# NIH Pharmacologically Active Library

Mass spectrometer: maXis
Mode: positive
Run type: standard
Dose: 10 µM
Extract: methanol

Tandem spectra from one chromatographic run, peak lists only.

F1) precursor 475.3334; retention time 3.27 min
151.9987:10 187.0992:92 200.0708:94 248.0274:84 252.8842:90 258.8277:48 260.9968:74 277.1023:90 292.9708:54 308.9276:60 341.1028:46 346.1461:60 361.0177:80 362.2364:62 365.8591:100 380.8758:66 414.7650:46 473.2920:64

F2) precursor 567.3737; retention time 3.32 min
95.0887:100 113.1057:68 114.0900:64 123.1182:65 153.0225:74 167.1639:65 191.0757:45 200.9304:46 201.8766:58 227.1392:59 284.1807:74 285.1679:59 285.1948:51 290.8795:45 298.1580:46 300.8101:46 309.1621:41 311.1846:58 317.2065:57 325.0349:64 359.9445:41 363.2599:49 367.2614:42 422.8458:65 435.8482:67 486.2958:46 496.2835:46 520.1832:42

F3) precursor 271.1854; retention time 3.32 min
124.1184:21 135.9510:11 156.9745:17 158.9582:23 159.0485:27 168.0813:15 168.9286:17 169.0891:16 171.9374:17 174.9754:16 178.0612:13 182.0941:18 183.0703:16 183.1088:19 184.1047:26 184.8979:20 185.1221:40 192.9013:11 196.1044:16 198.1284:100 212.1424:34 213.1400:15 226.1563:21 230.0872:17 241.0683:19 244.2057:18 256.1610:16 269.1787:13

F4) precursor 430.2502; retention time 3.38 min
66.0706:32 72.0330:28 99.0412:29 102.0932:27 103.0991:19 115.0412:31 123.1181:95 124.1183:27 157.9134:23 159.0641:73 161.0704:33 176.0989:29 194.8910:29 204.9221:27 216.1230:100 217.1333:47 222.9195:23 233.0673:25 242.1440:31 244.1496:21 251.1243:15 253.0170:29 253.1500:6 255.1655:27 286.9855:19 299.2104:22 325.2500:24

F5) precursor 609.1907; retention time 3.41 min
258.0537:4 286.0478:17 301.0734:100 302.0758:26

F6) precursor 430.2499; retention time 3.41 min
80.9252:23 115.0392:35 123.1182:21 145.0728:36 158.0836:15 159.0659:64 199.8260:25 216.1233:100 217.1246:19 242.1370:20 243.1494:29 259.8149:18 293.0969:14 301.1484:38 303.0233:24 314.3630:25 318.9032:26 360.9080:32 365.1780:32

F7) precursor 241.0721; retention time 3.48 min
128.0560:42 128.9585:35 131.0753:100 138.9658:33 151.0184:53 166.0388:32 168.0787:42 187.0775:24

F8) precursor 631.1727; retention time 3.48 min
131.1032:27 145.0009:25 161.0124:14 185.0197:18 219.0203:20 267.9165:22 298.8595:17 301.0656:13 314.1831:12 323.0535:64 324.1457:21 325.0601:26 331.0933:35 337.1591:18 339.0255:17 357.0280:25 362.8542:25 363.1879:26 392.7991:22 393.0634:23 427.3556:25 448.8621:25 455.9102:13 485.0903:32 492.5132:26 515.0936:16 519.4255:14 631.1633:100

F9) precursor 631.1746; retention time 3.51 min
136.0462:30 176.0988:26 203.1512:30 207.0016:29 272.9865:28 302.0680:21 323.0493:38 331.0915:26 331.1243:35 332.1041:26 348.8360:36 357.2010:30 375.0142:28 378.0961:26 384.8599:24 399.4897:41 413.2506:25 415.0449:23 415.3694:23 446.8446:23 458.9922:41 501.0569:26 517.4724:36 549.0200:26 562.2684:26 588.7899:30 623.0010:25 631.1659:100

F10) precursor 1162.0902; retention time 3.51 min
181.0371:24 181.0419:20 238.1068:19 241.0687:100 242.0459:6 242.0721:24 383.9156:12 454.1696:22 515.7534:26 667.7868:13 739.0779:17 741.7206:21 774.0123:11 777.7543:12 808.9494:16 827.1993:16 840.0020:14 856.8890:13 861.3634:16 883.3894:7 901.0037:15 902.8865:15 914.1344:14 944.0060:23 944.9647:8 945.9623:11 981.9424:17 999.7470:10

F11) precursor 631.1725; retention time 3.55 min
110.1034:7 134.8557:8 229.0952:6 279.7660:7 286.0459:13 300.8275:7 301.0764:18 302.0748:15 313.1012:8 322.8285:6 323.0576:17 324.0511:10 331.1063:15 341.0846:7 358.0214:7 368.8691:7 375.0431:14 375.0652:8 398.0590:6 417.0789:8 442.4298:8 485.0333:7 485.8270:7 486.2965:9 520.0882:6 527.1152:6 592.6840:6 631.1650:100

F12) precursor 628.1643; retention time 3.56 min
130.8982:24 176.1071:28 182.8792:26 187.8815:36 199.0307:21 216.0615:32 253.0870:25 287.1207:26 300.8068:43 301.0678:100 302.0714:61 323.0509:26 331.1089:21 337.0095:28 339.0257:17 340.0344:26 341.0185:30 357.0336:19 393.0434:23 395.0706:19 397.9677:23 433.1146:23 453.2328:20 458.5618:32 463.1248:19 485.1367:42 609.3069:23 613.1679:22

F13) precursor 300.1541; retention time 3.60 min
62.0411:14 81.1061:20 107.0651:19 120.9941:16 155.9787:19 159.1062:22 165.0375:20 181.0936:25 192.8543:21 195.0161:20 195.0923:18 200.1890:12 223.1068:24 225.7844:24 240.1822:20 243.0966:17 266.0855:15 266.8587:19 269.0930:23 270.1048:48 280.9354:18 281.0923:22 284.1201:100 284.1705:18 285.1217:57 286.1265:42 286.8777:23 295.0081:14

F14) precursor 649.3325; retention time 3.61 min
133.9787:23 148.0581:13 155.1099:6 160.0517:100 183.9357:25 198.0877:25 258.8982:22 294.8884:25 296.1886:20 302.8639:22 325.8930:16 331.1453:7 332.2218:15 336.1560:75 337.1574:32 337.7477:6 338.1721:20 346.0572:22 354.9887:15 355.3676:18 356.8398:21 358.8428:9 398.0269:19 400.8192:21 402.7980:15 437.9823:19 493.0830:22 629.7302:9

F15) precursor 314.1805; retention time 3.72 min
47.9691:13 49.9141:20 70.9628:17 91.0538:17 99.9408:17 105.0727:25 115.0507:19 116.1056:16 117.0016:18 121.1036:17 129.0647:36 130.0641:35 132.0839:17 133.0648:22 143.0766:16 144.0797:16 146.0982:17 151.0445:18 156.0831:13 159.1013:16 174.0866:14 175.0951:19 175.9191:19 176.1072:100 177.1142:16 197.0950:19 216.1139:36 218.8848:13

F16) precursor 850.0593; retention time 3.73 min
176.0036:23 235.7428:16 299.9373:18 337.1846:21 338.8752:17 368.9835:19 408.8803:12 411.9486:16 485.2564:16 513.2341:22 538.0738:18 547.2863:19 586.7292:11 591.3276:12 624.7604:12 631.1943:14 641.9351:23 675.9528:16 676.0045:12 692.7854:19 694.0117:12 759.9951:16 776.9548:17 804.7598:16 808.0057:100 808.1793:16 808.9998:38 812.7574:14

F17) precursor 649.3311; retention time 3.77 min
129.8960:12 131.0121:15 160.0492:16 160.0744:19 167.0920:8 177.1172:12 193.1226:12 216.1259:14 217.1541:15 226.2513:25 238.0220:13 244.8563:13 293.9530:18 301.0796:14 302.0716:12 309.8907:21 336.1600:100 337.1583:30 379.8437:18 413.2670:10 443.7789:14 460.0760:17 508.7626:9 514.8681:15 518.8182:18 585.4144:12 647.2819:15 647.7225:14

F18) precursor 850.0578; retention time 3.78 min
357.6828:33 358.9147:15 361.0482:17 381.8712:22 390.4480:20 429.9601:16 508.2734:8 508.4843:7 510.2541:20 524.8148:22 540.8155:17 548.7917:13 563.9594:17 565.2836:34 590.6944:20 594.8083:17 616.0709:18 620.8273:18 657.0149:12 704.7285:19 708.0610:22 708.7179:11 752.7706:15 763.2805:16 807.9970:100 808.7347:13 808.9780:9 809.0556:25

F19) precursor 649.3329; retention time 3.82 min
71.9605:20 102.0630:39 124.0807:25 160.0491:38 160.1196:29 161.0553:25 169.8638:32 194.8522:16 276.7016:19 335.4145:18 335.9797:18 336.1599:100 337.1621:35 338.1685:15 354.0032:18 365.1590:23 375.8972:16 412.7812:23 413.2626:23 414.2950:18 416.9160:23 430.7855:15 449.7310:30 452.0427:18 498.2895:15 564.6208:20 571.2706:21 574.8725:25

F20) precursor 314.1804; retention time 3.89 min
91.0545:73 91.0770:15 92.0603:11 98.0970:10 103.0510:14 105.0705:18 115.0550:24 128.0621:11 130.0646:24 130.0913:10 130.1569:10 131.0714:26 132.0782:15 133.0646:15 142.0658:9 143.0743:10 144.0817:15 146.0971:18 158.0958:26 158.9883:10 173.9817:11 174.0954:21 176.1066:100 181.9625:11 196.0804:10 196.1212:17 198.1247:11 246.9347:11

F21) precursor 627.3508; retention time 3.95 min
95.1255:16 129.0670:20 131.0712:19 137.9376:20 156.9470:12 158.0954:36 161.0577:5 176.1069:100 177.1043:37 178.1144:14 197.1174:13 205.0988:20 226.9671:7 234.9916:14 283.9356:8 293.9458:15 314.1666:32 315.1821:28 317.1320:17 321.9598:17 324.9235:17 331.2176:20 352.6638:11 364.0264:11 376.8469:14 396.7810:13 424.9559:9 524.2399:11

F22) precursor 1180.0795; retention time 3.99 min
77.0359:13 90.9067:8 229.0798:10 241.0651:11 259.0593:100 259.1247:10 260.0687:8 367.1811:8 413.2624:10 566.1491:13 567.7698:10 684.9705:11 690.9058:11 695.7480:8 698.8804:18 736.2609:8 791.0478:12 810.0189:8 812.6776:10 822.9909:9 870.7456:13 913.6221:8 920.4869:8 942.7443:11 943.9926:22 944.9664:17 945.0169:9 1038.3474:8

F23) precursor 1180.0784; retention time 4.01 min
107.9752:35 110.9088:37 133.9764:38 173.0902:48 223.1305:34 240.9075:37 258.1429:51 259.0577:41 260.0717:41 265.9166:31 270.9742:43 277.0691:31 304.0565:41 520.7914:42 590.9694:36 596.3618:32 610.3728:38 623.1099:40 818.8340:35 828.6074:57 834.6454:56 879.1111:46 940.7473:35 943.9976:76 944.0121:100 992.9113:45 996.5017:34 1069.6523:35

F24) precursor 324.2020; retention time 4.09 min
111.9003:21 112.1137:21 130.1159:11 141.0710:25 143.9387:26 145.0511:6 151.0566:21 152.0607:23 153.0753:27 155.9736:18 157.0842:26 165.0724:19 166.0780:30 167.0862:100 168.0899:17 169.0708:19 171.8173:10 182.9570:19 195.1606:15 202.1055:20 213.1348:19 227.1800:10 246.8157:27 246.9095:18 269.1262:11 280.9319:20 287.2451:5

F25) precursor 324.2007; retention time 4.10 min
107.0878:12 112.0014:15 112.1151:41 113.1139:18 121.1211:11 122.8732:13 131.0827:15 138.9634:11 146.0165:11 152.0608:29 153.0602:16 165.0712:57 166.0761:11 166.9273:17 166.9787:25 167.0866:100 167.1150:11 168.0884:27 169.0606:12 187.0965:15 193.0699:18 209.0886:13 216.9575:11 230.0872:12 246.0722:12 276.9500:16 279.0206:11 308.2319:11

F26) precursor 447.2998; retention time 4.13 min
79.8936:25 151.9558:17 202.1057:21 239.1870:17 243.9228:22 247.8989:20 248.8807:12 264.9051:17 270.1396:16 291.1783:4 306.9161:21 341.2425:13 358.9673:15 359.2200:13 365.8668:16 368.0017:12 382.3806:17 393.2410:17 408.9650:8 410.7741:14 447.2970:100

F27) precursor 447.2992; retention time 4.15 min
102.0932:74 109.0637:68 117.9205:74 123.1137:55 137.1184:69 143.0019:55 162.9120:52 175.0307:95 188.1324:71 201.8850:40 269.1100:52 284.1135:52 287.0800:44 289.0020:45 306.9055:65 308.7947:63 313.1678:52 326.9502:19 327.1049:48 341.2314:61 352.8844:44 353.7935:42 371.2119:47 413.2585:100 422.0235:31 422.7107:81 429.8565:74 445.2636:50

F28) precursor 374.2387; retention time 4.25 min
44.9044:22 50.9132:21 67.9934:20 75.0747:21 91.0574:20 102.0932:17 107.8760:21 115.0539:48 116.1083:33 117.0707:87 118.0751:18 123.0409:20 132.0845:100 133.0865:20 144.0367:20 146.0959:35 153.0717:22 158.0883:17 159.1690:20 176.1117:17 197.8894:17 205.0590:22 237.1047:19 241.9096:18 245.9287:20 263.2072:17 304.0428:21 305.1752:21

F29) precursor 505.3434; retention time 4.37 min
54.0034:23 123.0408:28 123.0717:21 133.0840:34 135.0451:38 136.0577:31 149.0065:24 151.0371:27 161.9632:29 166.0630:100 167.0738:32 181.0854:63 186.0959:25 226.9131:23 236.9421:39 262.8940:31 265.0670:32 268.0010:23 300.8859:31 302.3618:26 318.9066:23 326.9392:22 348.1855:29 358.2321:22 369.7178:24 417.0094:24 430.7936:32 469.3685:24

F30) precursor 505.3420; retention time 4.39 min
91.0548:6 136.0521:14 151.0372:7 151.1179:6 153.8335:5 165.1577:6 165.9490:6 166.0632:16 167.0623:6 175.1018:5 175.8875:5 181.0863:24 208.8440:6 214.0766:7 216.1403:7 259.1737:6 314.8501:7 331.2177:5 332.8634:7 336.7901:6 336.8997:7 356.1747:6 394.1768:6 443.0954:6 456.2756:7 475.9456:5 487.3061:7 505.3346:100
